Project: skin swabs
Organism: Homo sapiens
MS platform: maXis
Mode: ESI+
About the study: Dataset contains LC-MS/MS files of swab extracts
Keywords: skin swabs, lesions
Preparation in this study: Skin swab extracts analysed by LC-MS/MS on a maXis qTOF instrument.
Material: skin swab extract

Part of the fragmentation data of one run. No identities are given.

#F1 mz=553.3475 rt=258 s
mz | RelativeIntensity
--- | ---
135.0977 | 0.103
143.0439 | 0.083
159.1014 | 0.098
177.1535 | 0.124
182.0576 | 0.154
261.1097 | 0.085
277.1791 | 1.000
278.1823 | 0.348
283.1646 | 0.084
303.0730 | 0.123
320.1804 | 0.083
357.1982 | 0.116
360.2838 | 0.118
441.7351 | 0.108
468.9666 | 0.086
494.9661 | 0.093
527.9968 | 0.155
535.1754 | 0.085

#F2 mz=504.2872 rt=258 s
mz | RelativeIntensity
--- | ---
121.0603 | 0.085
180.0775 | 0.057
225.1535 | 0.076
228.1202 | 1.000
229.1075 | 0.142
237.1790 | 0.075
238.1169 | 0.060
340.9770 | 0.094
353.1398 | 0.052
385.0847 | 0.059
387.8547 | 0.091
397.2403 | 0.057
410.8641 | 0.055
422.3303 | 0.100
458.2079 | 0.056
462.1874 | 0.058
502.2668 | 0.054
502.3382 | 0.064

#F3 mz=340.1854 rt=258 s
mz | RelativeIntensity
--- | ---
128.0686 | 0.162
245.0994 | 0.178
257.1810 | 0.265
262.9988 | 0.157
266.2010 | 0.232
278.1776 | 0.126
280.0369 | 0.188
294.0656 | 0.180
297.1646 | 0.093
299.1161 | 0.173
299.1619 | 1.000
300.1593 | 0.253
301.1700 | 0.167
317.1692 | 0.227
321.2141 | 0.335
321.2363 | 0.178
338.1151 | 0.150

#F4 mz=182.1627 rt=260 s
mz | RelativeIntensity
--- | ---
97.9783 | 0.050
124.0560 | 0.161
138.9971 | 0.175
139.0410 | 0.271
141.9575 | 1.000
157.9692 | 0.100
165.0205 | 0.184

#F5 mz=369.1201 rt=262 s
mz | RelativeIntensity
--- | ---
185.0619 | 0.170
200.1017 | 0.150
211.0571 | 0.155
214.1863 | 0.146
225.0842 | 0.143
242.0924 | 0.238
243.0841 | 0.359
258.1026 | 0.236
259.1169 | 0.787
285.0048 | 0.139
305.0714 | 0.803
305.1165 | 0.139
305.2076 | 0.218
306.0734 | 0.217
317.2115 | 0.179
323.0818 | 1.000
323.2259 | 0.242
333.2000 | 0.168

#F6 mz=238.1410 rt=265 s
mz | RelativeIntensity
--- | ---
95.0860 | 0.065
121.0648 | 0.210
137.1294 | 0.170
178.1234 | 0.275
193.1568 | 0.127
219.0795 | 0.188
221.1165 | 0.185
228.0589 | 0.117
238.1396 | 1.000

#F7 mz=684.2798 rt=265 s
mz | RelativeIntensity
--- | ---
193.0278 | 0.173
243.1431 | 0.213
262.7289 | 0.173
281.0834 | 0.383
341.0757 | 0.282
385.0925 | 1.000
386.0951 | 0.358
408.2508 | 0.182
429.1072 | 0.208
467.1985 | 0.206
477.1169 | 0.187
649.2786 | 0.185
667.2414 | 0.208
681.4045 | 0.210
681.4420 | 0.381
682.0743 | 0.284
682.4438 | 0.425
684.2792 | 0.390

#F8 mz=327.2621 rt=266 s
mz | RelativeIntensity
--- | ---
111.1214 | 0.069
112.9887 | 0.025
187.1434 | 0.042
197.1478 | 0.043
200.0730 | 0.052
210.1909 | 0.024
241.2029 | 0.068
245.1941 | 0.028
255.8906 | 0.075
257.2367 | 0.049
260.0601 | 0.053
263.1390 | 0.049
278.1110 | 0.038
309.1324 | 0.040
309.2525 | 0.043
310.2535 | 0.054
325.2462 | 0.015
327.2600 | 1.000

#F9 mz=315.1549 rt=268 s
mz | RelativeIntensity
--- | ---
149.0965 | 0.604
159.0817 | 0.450
171.0771 | 0.533
187.0770 | 1.000
188.1121 | 0.432
197.1274 | 0.331
209.1089 | 0.326
213.1628 | 0.379
219.1659 | 0.343
228.1205 | 0.604
242.2071 | 0.391
249.0302 | 0.361
251.1769 | 0.367
269.1825 | 0.586
271.2052 | 0.521
297.2473 | 0.408
299.2016 | 0.675
310.9081 | 0.900

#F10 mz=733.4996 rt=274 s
mz | RelativeIntensity
--- | ---
88.0457 | 0.137
103.0364 | 0.256
175.0977 | 0.083
188.0991 | 0.105
213.1617 | 0.081
237.0699 | 0.081
254.1399 | 0.132
345.2765 | 0.254
355.2006 | 0.082
357.2431 | 0.097
367.2574 | 0.257
384.2187 | 0.088
389.2363 | 1.000
390.2375 | 0.112
399.1908 | 0.089
717.4468 | 0.137
730.2096 | 0.109
731.3596 | 0.155

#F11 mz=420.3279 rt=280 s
mz | RelativeIntensity
--- | ---
142.9298 | 0.044
162.1098 | 0.046
174.9949 | 0.047
206.1373 | 0.047
245.1010 | 0.028
252.1430 | 0.193
254.2159 | 0.035
268.2449 | 0.072
270.2403 | 0.043
276.9849 | 0.038
295.1880 | 0.052
313.1925 | 0.047
316.1687 | 0.050
335.8985 | 0.030
338.0167 | 0.067
364.2863 | 0.063
405.2054 | 0.051
420.3271 | 1.000

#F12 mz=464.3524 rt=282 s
mz | RelativeIntensity
--- | ---
89.0578 | 0.419
103.0755 | 0.431
117.1001 | 0.724
161.1261 | 0.419
250.1683 | 1.000
268.2232 | 0.609
288.2508 | 0.402
296.1674 | 0.546
318.0143 | 0.500
373.1576 | 0.419
374.3346 | 0.419
375.2230 | 0.437
385.0952 | 0.425
425.1142 | 0.431
430.1565 | 0.425
445.7386 | 0.425
460.2292 | 0.494
461.3604 | 0.500

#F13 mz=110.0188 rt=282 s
mz | RelativeIntensity
--- | ---
98.0134 | 0.311
98.5109 | 0.894
99.0146 | 0.290
103.5634 | 0.287
110.0191 | 1.000

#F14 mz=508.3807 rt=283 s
mz | RelativeIntensity
--- | ---
130.0860 | 0.040
146.0777 | 0.049
174.1312 | 0.050
177.1126 | 0.040
190.1055 | 0.105
206.0567 | 0.039
228.1202 | 0.040
251.1221 | 0.044
264.0985 | 0.044
272.0817 | 0.044
286.2687 | 0.048
294.1933 | 0.064
322.1898 | 0.039
340.1969 | 0.097
420.2658 | 0.051
437.1985 | 0.048
491.2837 | 0.044
508.3818 | 1.000

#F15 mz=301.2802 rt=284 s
mz | RelativeIntensity
--- | ---
123.1219 | 0.228
169.0518 | 0.197
179.1083 | 0.242
193.1229 | 0.595
199.1415 | 0.245
217.1208 | 0.202
218.1311 | 0.197
223.1011 | 0.219
240.2348 | 1.000
241.2300 | 0.336
243.1421 | 0.208
245.1530 | 0.561
253.1983 | 0.285
255.2126 | 0.265
257.2279 | 0.194
265.2295 | 0.199
299.2279 | 0.194
301.2847 | 0.470

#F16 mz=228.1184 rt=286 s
mz | RelativeIntensity
--- | ---
186.9804 | 0.092
228.1188 | 1.000

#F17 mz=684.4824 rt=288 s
mz | RelativeIntensity
--- | ---
89.0604 | 0.085
232.1517 | 0.053
270.2442 | 0.058
278.1587 | 0.065
319.2290 | 0.093
322.1800 | 0.107
345.2000 | 0.769
346.2061 | 0.417
347.2118 | 0.077
359.2203 | 0.224
361.2271 | 0.051
386.2226 | 0.083
474.2532 | 0.050
665.2031 | 0.051
681.4284 | 0.070
682.4200 | 0.056
682.4989 | 0.076
684.4864 | 1.000

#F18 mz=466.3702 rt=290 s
mz | RelativeIntensity
--- | ---
222.1602 | 0.021
232.1552 | 0.022
286.2769 | 0.060
287.2726 | 0.030
290.2787 | 0.029
298.1442 | 0.022
298.1805 | 0.026
299.1864 | 0.021
341.1450 | 0.021
343.2650 | 0.031
365.1968 | 0.025
374.3268 | 0.141
405.3054 | 0.023
424.1832 | 0.028
430.3074 | 0.020
450.3199 | 0.020
464.4018 | 0.042
466.3719 | 1.000

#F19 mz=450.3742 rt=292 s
mz | RelativeIntensity
--- | ---
89.0612 | 0.064
147.0817 | 0.063
198.0144 | 0.041
217.1357 | 0.049
255.2055 | 0.044
256.2637 | 0.134
257.2490 | 0.047
300.2878 | 0.161
317.2139 | 0.042
356.2534 | 0.052
360.2108 | 0.041
388.3407 | 0.059
391.0150 | 0.063
404.2166 | 0.085
413.9412 | 0.047
415.2045 | 0.057
431.3222 | 0.051
450.3760 | 1.000

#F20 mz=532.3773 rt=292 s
mz | RelativeIntensity
--- | ---
193.0477 | 0.664
199.0516 | 0.270
206.0514 | 0.361
228.1145 | 0.496
233.0657 | 0.471
243.1136 | 0.307
288.1467 | 0.285
345.2051 | 0.325
346.2012 | 0.358
353.2166 | 0.325
364.1942 | 1.000
399.2912 | 0.285
415.2470 | 0.277
448.1811 | 0.321
471.3666 | 0.398
490.1788 | 0.299
529.8411 | 0.485
532.3792 | 0.515

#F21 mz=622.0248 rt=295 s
mz | RelativeIntensity
--- | ---
243.1186 | 0.090
244.1149 | 0.080
263.0939 | 0.067
287.1488 | 0.078
289.1354 | 0.074
335.2176 | 0.068
385.0900 | 0.075
400.3018 | 0.288
444.3280 | 0.179
445.3289 | 0.083
451.2340 | 0.068
452.2454 | 0.555
453.2433 | 0.118
477.9925 | 0.087
488.3553 | 0.076
539.9976 | 0.084
620.4332 | 0.709
622.0261 | 1.000

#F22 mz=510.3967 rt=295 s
mz | RelativeIntensity
--- | ---
88.0235 | 0.101
101.0603 | 0.099
102.0600 | 0.111
109.1001 | 0.101
168.1048 | 0.158
175.0971 | 0.114
193.0502 | 0.128
206.0663 | 0.204
221.1369 | 0.104
254.2105 | 0.091
265.1989 | 0.114
303.1625 | 0.093
317.2089 | 0.122
350.7559 | 0.095
464.7979 | 0.174
466.3791 | 0.092
492.2784 | 0.096
510.3986 | 1.000

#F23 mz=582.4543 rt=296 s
mz | RelativeIntensity
--- | ---
88.0215 | 0.024
113.0602 | 0.026
160.0030 | 0.024
177.1117 | 0.030
227.2232 | 0.030
256.2728 | 0.032
298.2352 | 0.030
361.1394 | 0.028
380.1632 | 0.032
388.3374 | 0.194
392.1971 | 0.027
424.4685 | 0.035
432.3649 | 0.104
520.4125 | 0.033
526.2874 | 0.024
539.2993 | 0.024
579.3674 | 0.035
582.4553 | 1.000

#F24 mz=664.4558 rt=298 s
mz | RelativeIntensity
--- | ---
115.0764 | 0.271
133.0862 | 0.252
177.1100 | 0.258
184.0295 | 0.237
187.1103 | 0.229
193.0471 | 0.391
209.1336 | 0.240
219.1159 | 0.229
221.1330 | 0.395
232.1334 | 0.227
289.1704 | 0.223
303.2195 | 0.273
496.2707 | 0.616
498.3070 | 0.277
622.0349 | 0.279
660.3787 | 0.267
662.4438 | 0.284
664.4620 | 1.000

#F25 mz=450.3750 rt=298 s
mz | RelativeIntensity
--- | ---
103.0748 | 0.017
111.1258 | 0.028
171.1403 | 0.025
177.1096 | 0.026
189.1633 | 0.031
191.1243 | 0.022
191.1401 | 0.024
199.1490 | 0.017
201.1659 | 0.023
212.2365 | 0.338
229.1176 | 0.020
286.1859 | 0.017
324.9474 | 0.031
390.0954 | 0.032
394.7513 | 0.018
416.0088 | 0.016
448.2431 | 0.033
450.3784 | 1.000

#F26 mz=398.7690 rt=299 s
mz | RelativeIntensity
--- | ---
97.0987 | 0.202
110.9938 | 0.187
113.0631 | 0.231
156.0876 | 0.199
175.1445 | 0.187
226.2566 | 0.237
239.1072 | 0.237
273.2508 | 0.196
286.6999 | 0.214
344.3208 | 0.178
359.2085 | 0.614
366.7709 | 0.240
374.3320 | 0.175
379.3225 | 0.181
380.3085 | 0.202
391.1834 | 0.234
397.0973 | 0.263
398.7715 | 1.000

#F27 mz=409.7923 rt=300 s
mz | RelativeIntensity
--- | ---
89.0576 | 0.824
90.0605 | 0.692
121.1014 | 0.401
175.1288 | 0.439
198.0974 | 0.615
220.8685 | 0.577
223.1857 | 0.561
243.1161 | 0.374
256.2317 | 0.434
272.2629 | 0.417
315.3058 | 0.357
316.3046 | 0.412
322.2398 | 0.467
325.6699 | 1.000
331.1755 | 0.396
349.1407 | 0.423
406.3126 | 0.467
407.7585 | 0.544

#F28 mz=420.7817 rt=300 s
mz | RelativeIntensity
--- | ---
89.0605 | 0.213
109.1001 | 0.259
120.0634 | 0.399
147.1018 | 0.262
166.0712 | 0.216
169.8950 | 0.193
178.0816 | 0.302
199.1478 | 0.193
226.2563 | 0.345
269.2392 | 0.249
272.2373 | 0.276
308.2030 | 0.206
362.3019 | 0.296
403.2650 | 0.193
417.8250 | 0.319
418.3091 | 0.209
419.2417 | 1.000
420.7819 | 0.555

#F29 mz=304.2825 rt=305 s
mz | RelativeIntensity
--- | ---
111.1152 | 0.355
143.0657 | 0.191
165.0857 | 0.112
169.0413 | 0.088
180.1101 | 0.134
207.1126 | 0.178
229.1738 | 0.092
231.1001 | 0.202
241.1905 | 0.149
247.1903 | 0.145
256.2148 | 0.136
256.2618 | 0.338
259.0858 | 0.105
269.1911 | 0.167
285.1833 | 0.132
286.1490 | 0.143
287.1631 | 0.283
304.2827 | 1.000

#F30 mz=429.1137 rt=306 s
mz | RelativeIntensity
--- | ---
193.0470 | 0.319
200.0995 | 0.181
217.1248 | 0.208
226.1100 | 0.220
255.2186 | 0.168
307.1148 | 0.178
311.1208 | 0.267
315.1853 | 0.188
341.1237 | 0.255
346.8111 | 0.277
355.0848 | 0.173
364.1280 | 0.245
385.0875 | 0.465
394.2783 | 0.171
405.1799 | 0.203
422.3015 | 0.215
427.2555 | 0.225
429.1142 | 1.000

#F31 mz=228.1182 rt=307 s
mz | RelativeIntensity
--- | ---
93.0702 | 0.117
123.0793 | 0.135
186.9547 | 0.070
211.1716 | 0.126
228.1200 | 1.000

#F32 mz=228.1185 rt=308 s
mz | RelativeIntensity
--- | ---
140.9611 | 0.160
145.9323 | 0.246
187.0006 | 0.134
204.9641 | 0.106
205.8852 | 0.074
211.1717 | 0.107
228.1189 | 1.000

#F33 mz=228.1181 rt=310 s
mz | RelativeIntensity
--- | ---
189.0972 | 0.073
191.2021 | 0.038
212.1705 | 0.082
228.1210 | 1.000

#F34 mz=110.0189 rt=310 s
mz | RelativeIntensity
--- | ---
89.5058 | 0.488
90.0075 | 0.171
97.0747 | 0.080
98.5125 | 1.000
98.6092 | 0.048

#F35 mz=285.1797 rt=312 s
mz | RelativeIntensity
--- | ---
85.0575 | 0.502
171.1376 | 0.262
185.1324 | 0.393
193.0838 | 0.105
197.0961 | 0.318
214.1300 | 0.300
238.1354 | 0.247
240.1506 | 0.259
245.0620 | 0.214
267.1805 | 0.861
268.1743 | 0.243
269.2454 | 0.202
285.1789 | 1.000

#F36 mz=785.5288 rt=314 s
mz | RelativeIntensity
--- | ---
177.1088 | 0.044
207.0543 | 0.054
268.2615 | 0.993
269.2676 | 0.126
324.0850 | 0.051
338.2393 | 0.046
344.0647 | 0.048
371.3258 | 1.000
371.3670 | 0.076
372.3282 | 0.232
373.3338 | 0.131
375.2026 | 0.061
432.1328 | 0.051
437.1961 | 0.328
438.1973 | 0.103
706.6875 | 0.050
746.1819 | 0.046
768.6714 | 0.052

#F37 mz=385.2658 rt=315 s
mz | RelativeIntensity
--- | ---
126.0743 | 0.042
175.1090 | 0.078
185.0920 | 1.000
186.0921 | 0.119
203.1018 | 0.255
204.0734 | 0.033
385.2694 | 0.185

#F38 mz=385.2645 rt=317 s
mz | RelativeIntensity
--- | ---
139.0794 | 0.082
175.1050 | 0.067
185.0914 | 1.000
186.0905 | 0.130
193.0518 | 0.099
203.0995 | 0.578
270.2476 | 0.086
272.2668 | 0.092
299.1254 | 0.067
308.0830 | 0.097
325.1417 | 0.069
331.1959 | 0.067
343.2153 | 0.074
345.2004 | 0.070
351.1749 | 0.099
366.3072 | 0.088
383.1064 | 0.089
383.2470 | 0.068

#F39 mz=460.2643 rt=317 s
mz | RelativeIntensity
--- | ---
99.0433 | 0.357
119.0840 | 0.462
147.0992 | 0.321
164.1264 | 0.394
195.1259 | 0.305
214.9644 | 0.354
228.1298 | 0.321
230.9045 | 0.281
232.9856 | 0.418
305.1190 | 0.337
317.2173 | 0.305
361.2677 | 0.341
376.1202 | 0.341
414.1432 | 0.570
415.2164 | 1.000
420.1471 | 0.374
442.2887 | 0.345
460.2651 | 0.619

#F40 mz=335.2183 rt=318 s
mz | RelativeIntensity
--- | ---
105.0668 | 0.261
121.1004 | 0.358
161.1306 | 0.318
167.1047 | 0.266
173.1284 | 0.252
201.1673 | 0.219
213.1222 | 0.224
228.1439 | 0.245
240.1860 | 0.294
271.2044 | 0.440
273.2344 | 0.249
287.1972 | 1.000
289.2177 | 0.689
315.1954 | 0.292
316.1994 | 0.313
318.2269 | 0.257
319.2223 | 0.306
335.2152 | 0.972

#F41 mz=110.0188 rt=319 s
mz | RelativeIntensity
--- | ---
90.0063 | 0.146
98.5109 | 1.000

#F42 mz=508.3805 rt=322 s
mz | RelativeIntensity
--- | ---
107.0888 | 0.047
176.1293 | 0.052
192.1812 | 0.049
220.1512 | 0.133
226.2184 | 0.070
270.2448 | 0.229
271.2413 | 0.050
314.2673 | 0.584
315.2683 | 0.089
358.2937 | 1.000
359.2909 | 0.137
402.3192 | 0.689
444.9846 | 0.046
446.3421 | 0.111
447.3452 | 0.054
490.3715 | 0.146
491.3825 | 0.054
508.3874 | 0.522

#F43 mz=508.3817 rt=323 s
mz | RelativeIntensity
--- | ---
133.0922 | 0.292
161.1195 | 0.181
177.1100 | 0.197
212.2110 | 0.175
220.1461 | 0.148
226.1636 | 0.146
226.2119 | 0.216
239.1464 | 0.200
314.2689 | 1.000
315.2686 | 0.267
358.2925 | 0.737
402.3192 | 0.992
403.3226 | 0.457
440.2910 | 0.165
446.3479 | 0.169
447.3423 | 0.189
490.3682 | 0.200
508.3825 | 0.473

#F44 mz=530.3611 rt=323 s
mz | RelativeIntensity
--- | ---
113.1263 | 0.063
118.0864 | 0.056
133.0861 | 0.069
135.0769 | 0.065
195.1241 | 0.071
217.1026 | 0.076
218.0173 | 0.062
245.1494 | 0.070
250.1196 | 0.063
306.0392 | 0.056
361.2196 | 0.066
376.1804 | 0.070
380.2755 | 0.070
429.1687 | 0.095
511.3712 | 0.059
528.3078 | 0.065
528.3382 | 0.070
530.3625 | 1.000

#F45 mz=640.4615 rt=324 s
mz | RelativeIntensity
--- | ---
133.0841 | 0.253
141.0538 | 0.237
167.1290 | 0.208
222.1680 | 0.222
228.0677 | 0.216
276.1621 | 0.205
305.1501 | 0.207
314.2666 | 0.315
358.2956 | 0.612
402.2857 | 0.189
402.3203 | 1.000
403.3168 | 0.315
446.3443 | 0.712
447.3423 | 0.203
490.3774 | 0.398
491.3717 | 0.185
578.4241 | 0.189
640.4569 | 0.720

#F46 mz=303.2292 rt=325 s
mz | RelativeIntensity
--- | ---
123.1200 | 0.196
125.0967 | 0.131
133.0977 | 0.255
149.1318 | 0.332
151.1569 | 0.104
189.0936 | 0.100
193.1190 | 0.158
195.1384 | 0.143
201.1665 | 0.172
211.1381 | 0.112
213.1598 | 0.107
256.2109 | 0.205
257.2273 | 0.489
258.2240 | 0.173
259.2062 | 0.194
285.2167 | 0.410
301.2088 | 0.137
303.2269 | 1.000

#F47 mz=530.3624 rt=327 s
mz | RelativeIntensity
--- | ---
86.0887 | 0.134
87.0823 | 0.161
147.0793 | 0.104
150.0242 | 0.113
154.1064 | 0.111
193.0445 | 0.114
201.1140 | 0.107
209.9786 | 0.159
226.2171 | 0.110
228.1195 | 0.274
233.1465 | 0.123
256.0093 | 0.113
273.0610 | 0.135
299.1606 | 0.097
346.8468 | 0.097
446.2330 | 0.123
528.3224 | 0.110
530.3639 | 1.000

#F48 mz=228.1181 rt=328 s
mz | RelativeIntensity
--- | ---
107.0853 | 0.121
112.1193 | 0.082
157.1178 | 0.120
167.0842 | 0.022
228.1205 | 1.000

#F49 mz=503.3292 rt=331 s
mz | RelativeIntensity
--- | ---
90.0654 | 0.203
175.1489 | 0.368
187.1445 | 0.221
191.1726 | 0.248
201.1625 | 0.351
206.1626 | 0.211
263.1486 | 0.236
379.2953 | 0.268
393.3028 | 0.343
411.3214 | 0.737
427.3234 | 0.228
440.3554 | 0.206
457.3300 | 1.000
458.3006 | 0.346
458.3280 | 0.353
485.3290 | 0.216
498.3631 | 0.211
501.3319 | 0.313

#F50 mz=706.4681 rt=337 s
mz | RelativeIntensity
--- | ---
89.0652 | 0.011
133.0880 | 0.015
154.0647 | 0.011
161.1152 | 0.009
187.1364 | 0.009
189.1231 | 0.010
233.0659 | 0.009
261.1344 | 0.013
308.1801 | 0.011
355.2237 | 0.009
359.1542 | 0.012
423.3196 | 0.012
449.3613 | 0.010
538.3972 | 0.010
591.3682 | 0.010
672.7089 | 0.011
686.4875 | 0.011
706.4710 | 1.000

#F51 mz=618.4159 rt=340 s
mz | RelativeIntensity
--- | ---
101.0917 | 0.095
133.0840 | 0.075
185.0894 | 0.084
229.9253 | 0.067
244.9193 | 0.084
246.9272 | 0.100
248.9133 | 0.138
296.2076 | 0.082
296.9290 | 0.082
330.1787 | 0.082
398.2756 | 0.087
416.2126 | 0.074
475.9874 | 0.072
478.7133 | 0.077
529.2610 | 0.095
540.0104 | 0.108
616.4623 | 0.125
618.4193 | 1.000

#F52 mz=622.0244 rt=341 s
mz | RelativeIntensity
--- | ---
155.1054 | 0.034
219.1250 | 0.036
229.9149 | 0.034
247.9250 | 0.047
269.9360 | 0.048
274.9316 | 0.051
305.2514 | 0.045
321.1251 | 0.040
337.1723 | 0.045
378.1888 | 0.040
411.9935 | 0.038
415.9691 | 0.054
525.4241 | 0.051
540.0013 | 0.180
619.2940 | 0.049
619.4210 | 0.148
620.4255 | 0.035
622.0306 | 1.000

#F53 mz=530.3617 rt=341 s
mz | RelativeIntensity
--- | ---
135.0808 | 0.128
135.1009 | 0.190
177.0902 | 0.146
260.1943 | 0.158
261.1789 | 0.162
265.1797 | 0.121
268.9856 | 0.156
296.1597 | 0.172
299.1820 | 0.174
309.2097 | 0.132
363.1787 | 0.125
371.1531 | 0.130
449.3513 | 0.140
505.2300 | 0.140
511.2344 | 0.184
513.6113 | 0.134
527.3897 | 0.164
530.3629 | 1.000

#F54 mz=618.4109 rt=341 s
mz | RelativeIntensity
--- | ---
171.0754 | 0.293
187.1190 | 0.309
259.2020 | 0.350
272.9493 | 0.287
299.1960 | 0.385
303.2320 | 0.290
315.1948 | 1.000
331.9560 | 0.299
334.6682 | 0.341
341.2077 | 0.271
365.1846 | 0.315
378.3936 | 0.344
415.2526 | 0.379
415.9925 | 0.318
431.1700 | 0.331
489.0613 | 0.287
585.2022 | 0.274
618.4141 | 0.923

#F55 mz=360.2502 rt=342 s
mz | RelativeIntensity
--- | ---
187.1149 | 0.492
226.2108 | 0.345
255.2398 | 0.916
256.2238 | 1.000
257.2272 | 0.359
273.2220 | 0.463
276.7965 | 0.335
296.2593 | 0.315
316.2003 | 0.443
317.0248 | 0.497
317.2093 | 0.842
318.3047 | 0.768
318.6971 | 0.369
319.2438 | 0.350
321.2352 | 0.423
343.2119 | 0.773
357.2447 | 0.384
358.1995 | 0.512

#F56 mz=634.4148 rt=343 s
mz | RelativeIntensity
--- | ---
89.0623 | 0.206
103.0798 | 0.153
161.1180 | 0.135
187.1121 | 0.172
189.1161 | 0.164
189.1607 | 0.135
253.2014 | 0.154
273.2208 | 0.353
315.1960 | 0.586
317.2061 | 0.668
319.2219 | 1.000
320.2336 | 0.365
333.2111 | 0.144
342.1672 | 0.136
450.7822 | 0.160
554.4244 | 0.143
632.3453 | 0.225
634.4181 | 0.147

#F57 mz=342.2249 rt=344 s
mz | RelativeIntensity
--- | ---
105.0334 | 0.427
113.1384 | 0.303
148.1238 | 0.350
171.1162 | 0.389
183.8371 | 0.103
199.1498 | 0.337
205.1593 | 0.201
221.1002 | 0.376
223.1135 | 0.252
245.2456 | 0.329
262.2727 | 1.000
266.0719 | 0.355
279.1322 | 0.243
283.0895 | 0.248
308.1158 | 0.222
325.2054 | 0.299
326.6960 | 0.162
340.2207 | 0.415

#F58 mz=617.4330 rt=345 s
mz | RelativeIntensity
--- | ---
109.0814 | 0.097
163.1383 | 0.086
177.1817 | 0.114
258.2097 | 0.081
265.1752 | 0.082
296.2358 | 0.077
297.2029 | 1.000
298.0353 | 0.082
298.1980 | 0.080
338.0807 | 0.111
340.1927 | 0.105
341.2102 | 0.581
342.2175 | 0.202
343.2234 | 0.130
497.3831 | 0.074
537.4083 | 0.129
610.4399 | 0.080
615.3557 | 0.081

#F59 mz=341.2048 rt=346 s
mz | RelativeIntensity
--- | ---
129.1034 | 0.072
170.0906 | 0.103
182.0037 | 0.107
183.2168 | 0.062
245.2574 | 0.018
262.2746 | 0.099
280.1839 | 0.059
283.2032 | 0.061
299.1921 | 0.062
304.2436 | 0.045
314.1506 | 0.079
323.2585 | 0.099
324.1567 | 0.170
339.1961 | 0.487
341.2078 | 1.000

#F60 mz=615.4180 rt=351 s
mz | RelativeIntensity
--- | ---
297.2028 | 0.821
298.2065 | 0.090
299.2041 | 0.026
323.1953 | 0.024
338.2263 | 0.023
341.2075 | 1.000
342.2090 | 0.234
343.2100 | 0.037
382.2294 | 0.086
383.2357 | 0.038
413.1997 | 0.022
613.2896 | 0.026

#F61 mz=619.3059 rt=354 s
mz | RelativeIntensity
--- | ---
195.0597 | 0.015
212.9176 | 0.019
275.2372 | 0.016
319.2192 | 0.013
320.1846 | 0.012
413.1945 | 0.021
413.9756 | 0.016
458.7338 | 0.014
475.9839 | 0.015
499.3594 | 0.082
500.3622 | 0.023
501.3598 | 0.013
539.3467 | 0.032
539.4146 | 0.031
540.0130 | 0.015
616.4183 | 0.013
617.3925 | 0.030
619.3069 | 1.000

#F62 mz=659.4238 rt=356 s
mz | RelativeIntensity
--- | ---
341.2068 | 1.000
342.2088 | 0.209
343.2148 | 0.028
382.2360 | 0.098
383.2361 | 0.022
561.3959 | 0.212
562.3965 | 0.043
659.4168 | 0.031

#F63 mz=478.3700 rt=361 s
mz | RelativeIntensity
--- | ---
212.2350 | 0.044
240.2310 | 1.000
241.2347 | 0.139
399.3064 | 0.130
400.3133 | 0.037
434.3508 | 0.075
435.3533 | 0.025
450.3750 | 0.030
478.3719 | 0.491

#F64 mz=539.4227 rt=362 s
mz | RelativeIntensity
--- | ---
240.2302 | 0.098
241.2324 | 0.026
254.2471 | 1.000
255.2511 | 0.286
256.2496 | 0.046
399.3148 | 0.023
492.3838 | 0.066
493.3938 | 0.024
494.4066 | 0.021
501.2527 | 0.021
522.4033 | 0.130
536.4161 | 0.179
537.4203 | 0.130

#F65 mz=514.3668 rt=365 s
mz | RelativeIntensity
--- | ---
133.0894 | 0.022
187.1441 | 0.026
189.1632 | 0.033
191.1788 | 0.022
201.1602 | 0.026
249.1808 | 0.027
261.1318 | 0.042
375.3060 | 0.037
393.3271 | 0.030
411.3264 | 0.036
421.3525 | 0.026
425.3399 | 0.047
431.2438 | 0.035
453.3342 | 0.022
457.2229 | 0.023
457.3279 | 0.053
471.3425 | 0.172
514.3713 | 1.000

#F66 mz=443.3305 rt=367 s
mz | RelativeIntensity
--- | ---
89.0608 | 0.055
101.0629 | 0.028
107.0810 | 0.029
133.0843 | 0.145
164.9898 | 0.025
165.0816 | 0.026
191.1409 | 0.027
195.1207 | 0.071
208.9070 | 0.031
302.2735 | 0.027
316.1887 | 0.031
363.3112 | 0.531
364.3116 | 0.223
365.3025 | 0.032
425.3345 | 0.035
427.3159 | 0.067
441.2798 | 0.058
443.3336 | 1.000

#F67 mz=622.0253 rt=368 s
mz | RelativeIntensity
--- | ---
101.0964 | 0.043
164.9555 | 0.032
177.1286 | 0.052
227.9248 | 0.039
228.9071 | 0.040
245.1516 | 0.037
269.9368 | 0.062
287.9530 | 0.033
392.0609 | 0.032
443.3260 | 0.095
455.9822 | 0.045
475.9928 | 0.073
540.0034 | 0.060
558.0341 | 0.034
603.4076 | 0.076
619.3995 | 0.162
620.4407 | 0.217
622.0281 | 1.000

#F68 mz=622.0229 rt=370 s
mz | RelativeIntensity
--- | ---
133.0854 | 0.180
159.1226 | 0.063
223.9302 | 0.056
232.9206 | 0.068
243.1173 | 0.058
245.9325 | 0.064
277.2146 | 0.099
303.2193 | 0.050
321.2420 | 0.070
413.9866 | 0.116
443.3326 | 0.232
477.9840 | 0.074
558.0245 | 0.126
603.4135 | 0.247
604.4107 | 0.098
619.4026 | 0.109
620.4385 | 0.917
622.0302 | 1.000

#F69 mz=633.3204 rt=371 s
mz | RelativeIntensity
--- | ---
103.0757 | 0.010
133.0590 | 0.014
149.1497 | 0.010
159.1712 | 0.010
177.1075 | 0.017
509.3293 | 0.017
510.4195 | 0.012
513.3718 | 0.130
514.3686 | 0.041
515.3832 | 0.012
552.4540 | 0.011
553.3636 | 0.018
553.4324 | 0.056
554.4619 | 0.011
556.4467 | 0.016
631.3041 | 0.012
631.4327 | 0.012
633.3244 | 1.000

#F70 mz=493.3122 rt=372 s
mz | RelativeIntensity
--- | ---
99.0438 | 0.043
103.0763 | 0.052
127.1486 | 0.044
170.0267 | 0.037
171.1694 | 0.047
195.1155 | 0.037
209.1573 | 0.034
237.1712 | 0.050
270.2336 | 0.045
273.2379 | 0.034
391.1770 | 0.035
395.1848 | 0.035
414.3259 | 0.041
421.2123 | 0.040
435.2346 | 0.059
446.2952 | 0.041
486.3250 | 0.037
493.3119 | 1.000

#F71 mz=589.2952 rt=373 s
mz | RelativeIntensity
--- | ---
117.0945 | 0.030
129.1070 | 0.018
135.0989 | 0.018
177.1072 | 0.035
377.2776 | 0.022
466.4189 | 0.018
469.3508 | 0.064
470.3532 | 0.051
509.3450 | 0.018
509.4037 | 0.296
509.4543 | 0.026
510.4180 | 0.079
510.4391 | 0.063
511.4250 | 0.030
539.2405 | 0.022
587.2890 | 0.036
587.3655 | 0.022
589.2978 | 1.000

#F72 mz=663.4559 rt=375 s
mz | RelativeIntensity
--- | ---
133.0815 | 0.067
165.0900 | 0.044
208.1336 | 0.040
325.2134 | 0.573
326.2191 | 0.145
341.2059 | 0.053
343.2246 | 1.000
344.2290 | 0.195
347.1254 | 0.049
366.2352 | 0.103
384.2495 | 0.052
385.2457 | 0.079
487.3597 | 0.056
585.3422 | 0.048
617.8601 | 0.039
661.3860 | 0.110
661.9095 | 0.044
663.4582 | 0.171

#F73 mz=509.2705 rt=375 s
mz | RelativeIntensity
--- | ---
117.0898 | 0.034
123.0802 | 0.026
177.1133 | 0.040
249.0381 | 0.030
301.1970 | 0.026
309.6841 | 0.026
339.0557 | 0.034
343.2424 | 0.049
387.2172 | 0.037
418.1231 | 0.035
429.3173 | 1.000
430.3182 | 0.222
431.2440 | 0.047
431.3334 | 0.045
473.7601 | 0.033
474.3570 | 0.031
495.3846 | 0.078
507.2979 | 0.109

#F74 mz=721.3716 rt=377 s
mz | RelativeIntensity
--- | ---
133.0856 | 0.006
176.1186 | 0.005
177.1123 | 0.008
228.2112 | 0.006
283.1116 | 0.007
557.3987 | 0.009
601.4282 | 0.079
602.4343 | 0.027
603.4332 | 0.012
619.4341 | 0.018
620.4401 | 0.057
621.4434 | 0.033
622.4431 | 0.015
623.4599 | 0.016
641.4137 | 0.009
641.4792 | 0.036
642.4772 | 0.008
721.3776 | 1.000
